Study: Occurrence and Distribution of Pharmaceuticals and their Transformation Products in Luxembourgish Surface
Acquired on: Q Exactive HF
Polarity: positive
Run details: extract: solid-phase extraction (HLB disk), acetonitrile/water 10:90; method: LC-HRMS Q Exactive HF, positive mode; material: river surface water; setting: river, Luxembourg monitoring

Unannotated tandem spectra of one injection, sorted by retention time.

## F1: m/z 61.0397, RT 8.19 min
61.029/334
61.040/999
61.048/617
61.065/155
61.078/26
61.084/98

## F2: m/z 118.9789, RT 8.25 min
56.942/24
72.937/57
90.948/82
91.054/999
102.948/23
104.963/128
105.003/34
108.959/21
117.070/37

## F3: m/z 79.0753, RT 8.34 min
61.011/356
62.019/92
62.990/29
63.998/999

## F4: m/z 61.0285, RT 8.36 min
61.029/584
61.040/999
61.048/626
61.065/151
61.078/24
61.084/127

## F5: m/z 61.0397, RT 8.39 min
61.029/966
61.040/999
61.048/584
61.065/189
61.078/28
61.084/103

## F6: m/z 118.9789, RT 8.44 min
56.943/31
72.049/20
72.937/55
90.948/81
91.054/999
104.963/119
105.004/30
108.958/41
117.070/29

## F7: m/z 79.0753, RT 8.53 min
61.011/346
62.019/89
62.990/37
63.998/999

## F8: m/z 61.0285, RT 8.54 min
57.967/11
61.029/999

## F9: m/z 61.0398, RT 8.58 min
61.029/623
61.040/999
61.048/535
61.065/176
61.084/97

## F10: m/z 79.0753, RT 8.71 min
61.011/350
62.019/84
62.990/36
63.998/999

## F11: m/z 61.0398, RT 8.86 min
61.029/330
61.040/999
61.048/531
61.065/227
61.078/32
61.084/136

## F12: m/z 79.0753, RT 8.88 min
61.011/349
62.019/83
62.990/38
63.998/999

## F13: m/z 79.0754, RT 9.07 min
61.011/352
62.019/80
62.990/33
63.998/999

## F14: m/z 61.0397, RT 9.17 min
52.338/10
61.040/999

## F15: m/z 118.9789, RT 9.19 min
56.942/41
72.937/25
79.054/25
86.953/23
90.948/97
91.054/999
104.050/21
104.963/164
108.958/33
117.070/29

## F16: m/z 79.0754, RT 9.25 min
61.011/347
62.019/84
62.990/40
63.998/999

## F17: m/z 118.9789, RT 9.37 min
56.942/21
72.937/44
79.054/30
90.948/65
91.054/999
104.963/118
108.958/44
117.070/29

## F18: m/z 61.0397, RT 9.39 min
55.039/7
61.040/999

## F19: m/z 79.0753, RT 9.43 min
61.011/337
62.019/79
62.990/32
63.998/999

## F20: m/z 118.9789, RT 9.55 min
56.942/27
72.937/37
90.948/85
91.054/999
102.948/23
104.963/107
108.958/38
117.070/38

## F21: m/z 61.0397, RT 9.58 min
61.029/239
61.040/999
61.048/608
61.065/384
61.084/202

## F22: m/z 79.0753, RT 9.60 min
61.011/368
62.019/76
62.990/36
63.998/999

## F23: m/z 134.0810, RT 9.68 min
56.050/95
57.034/156
68.050/22
79.054/75
86.060/183
104.070/132
106.065/70
106.073/24
116.070/260
134.081/999

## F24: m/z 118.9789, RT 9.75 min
72.937/24
88.010/21
90.948/91
91.054/999
104.963/111
117.070/39

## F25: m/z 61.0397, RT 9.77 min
61.029/227
61.040/999
61.048/717
61.065/404
61.084/254

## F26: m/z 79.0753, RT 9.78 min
61.011/353
62.019/90
62.990/34
63.998/999

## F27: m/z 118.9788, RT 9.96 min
56.942/31
60.076/21
72.937/39
74.087/20
79.054/22
90.948/70
91.054/999
102.947/20
104.963/125
108.958/31
117.070/33

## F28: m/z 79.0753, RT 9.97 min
61.011/345
62.019/80
62.990/34
63.998/999

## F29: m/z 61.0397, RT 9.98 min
61.011/29
61.029/206
61.040/999
61.048/659
61.065/430
61.084/226

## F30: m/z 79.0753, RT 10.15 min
61.011/360
62.019/80
62.990/35
63.998/999

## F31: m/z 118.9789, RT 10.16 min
72.937/32
79.054/31
90.948/49
91.054/999
102.948/23
104.963/80
115.020/24
117.070/50

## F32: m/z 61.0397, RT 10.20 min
61.011/24
61.029/140
61.040/999
61.048/597
61.065/439
61.084/208

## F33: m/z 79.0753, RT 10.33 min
61.011/367
62.019/86
62.990/34
63.998/999

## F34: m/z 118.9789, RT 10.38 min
56.942/21
72.937/31
79.054/25
90.948/67
91.054/999
104.963/95
108.958/39
117.070/25

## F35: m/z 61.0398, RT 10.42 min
61.011/23
61.029/145
61.040/999
61.048/640
61.065/494
61.084/250

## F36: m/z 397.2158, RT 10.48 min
105.095/47
139.073/459
151.073/999
163.073/145
171.099/77
183.099/905
195.099/703
196.064/111
204.996/52
308.354/48
331.122/51

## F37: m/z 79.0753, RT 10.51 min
61.011/347
62.019/85
62.990/33
63.998/999

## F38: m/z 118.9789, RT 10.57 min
72.937/32
90.948/63
91.054/999
104.963/70
117.070/33

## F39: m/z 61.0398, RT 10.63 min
52.492/11
57.931/7
61.040/999

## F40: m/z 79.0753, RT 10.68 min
61.011/346
62.019/79
62.990/35
63.998/999

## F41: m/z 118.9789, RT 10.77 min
72.937/29
90.948/59
91.054/999
104.963/62
108.958/20
109.065/22
117.070/34

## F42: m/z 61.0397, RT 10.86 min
54.019/10
61.040/999
61.041/136

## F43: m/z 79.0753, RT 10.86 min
61.011/368
62.019/84
62.990/36
63.998/999

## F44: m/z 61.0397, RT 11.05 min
61.011/19
61.040/999
61.048/554
61.065/598
61.084/253

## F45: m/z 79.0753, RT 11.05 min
61.011/341
62.019/86
62.990/31
63.998/999

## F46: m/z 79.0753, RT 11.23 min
61.011/351
62.019/78
62.990/37
63.998/999

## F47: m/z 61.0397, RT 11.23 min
61.011/29
61.029/129
61.040/999
61.048/695
61.065/805
61.084/320

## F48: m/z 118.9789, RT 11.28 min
72.937/26
79.054/27
90.948/44
91.054/999
104.963/84
108.958/34
117.070/30

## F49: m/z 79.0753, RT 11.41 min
61.011/358
62.019/82
62.990/36
63.998/999

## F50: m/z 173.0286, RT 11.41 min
83.049/25
101.060/44
111.044/108
116.966/44
129.055/46
130.982/55
144.997/71
155.070/117
156.997/42
159.013/999
173.029/104

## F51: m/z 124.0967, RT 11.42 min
56.050/999
68.916/284
79.054/284
96.045/414
96.081/415
101.860/312
104.071/632
106.065/642
106.075/999
109.053/328
110.060/294

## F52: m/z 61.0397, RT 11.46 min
61.011/20
61.040/999
61.048/691
61.065/671
61.084/321

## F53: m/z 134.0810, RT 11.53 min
50.025/21
56.050/74
57.034/119
79.054/70
86.060/173
104.071/127
106.065/73
116.071/299
118.025/21
128.972/20
134.081/999

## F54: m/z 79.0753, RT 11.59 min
61.011/358
62.019/86
62.990/33
63.998/999

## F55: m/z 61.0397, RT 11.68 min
52.063/10
61.040/999

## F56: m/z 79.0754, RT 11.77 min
61.011/348
62.019/81
62.990/35
63.998/999

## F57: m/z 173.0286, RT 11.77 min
83.049/23
101.060/45
111.044/104
116.966/40
129.055/48
130.982/64
144.997/61
155.070/112
156.997/42
159.013/999
173.029/121

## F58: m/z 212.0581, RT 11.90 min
94.065/975
100.076/41
119.060/999
195.092/447
212.059/482

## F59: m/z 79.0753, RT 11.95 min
61.011/356
62.019/85
62.990/35
63.998/999

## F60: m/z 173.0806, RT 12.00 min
83.049/24
101.060/46
111.044/116
116.966/40
129.055/58
130.982/67
144.997/65
155.070/136
156.997/45
159.013/999
173.079/622

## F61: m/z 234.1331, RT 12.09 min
97.915/49
123.947/50
126.052/125
130.977/999
173.081/96
174.091/61
174.101/49
188.071/90
192.102/56
216.066/81
216.101/163
216.138/159
216.159/152
217.107/235

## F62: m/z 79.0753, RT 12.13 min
61.011/337
62.019/84
62.990/37
63.998/999

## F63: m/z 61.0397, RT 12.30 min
61.011/30
61.040/851
61.048/614
61.065/999
61.084/320

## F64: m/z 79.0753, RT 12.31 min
61.011/355
62.019/78
62.990/38
63.998/999

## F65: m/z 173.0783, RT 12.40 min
83.049/27
101.060/56
111.044/127
116.966/50
129.055/72
130.982/74
144.997/73
155.070/170
156.998/42
159.013/999
173.079/731

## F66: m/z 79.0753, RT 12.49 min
61.011/360
62.019/83
62.990/31
63.998/999

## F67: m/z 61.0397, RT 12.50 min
61.011/33
61.040/922
61.048/666
61.065/999
61.084/427

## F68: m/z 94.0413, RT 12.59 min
53.039/28
65.039/13
66.046/163
92.058/28
94.041/999

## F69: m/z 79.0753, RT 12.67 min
61.011/359
62.019/84
62.990/33
63.998/999

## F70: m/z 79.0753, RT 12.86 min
61.011/348
62.019/76
62.990/32
63.998/999

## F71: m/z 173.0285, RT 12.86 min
55.054/24
83.049/33
101.060/68
111.044/162
116.966/37
129.055/85
130.982/63
144.997/68
145.101/29
155.070/192
156.998/42
159.013/999
173.029/153

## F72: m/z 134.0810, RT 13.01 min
56.050/86
57.034/142
79.054/93
86.060/173
104.071/163
106.065/111
106.073/57
116.071/227
134.081/999

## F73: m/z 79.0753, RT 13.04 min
61.011/344
62.019/81
62.990/38
63.998/999

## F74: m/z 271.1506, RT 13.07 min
165.088/999
195.099/228
241.141/22
271.151/703
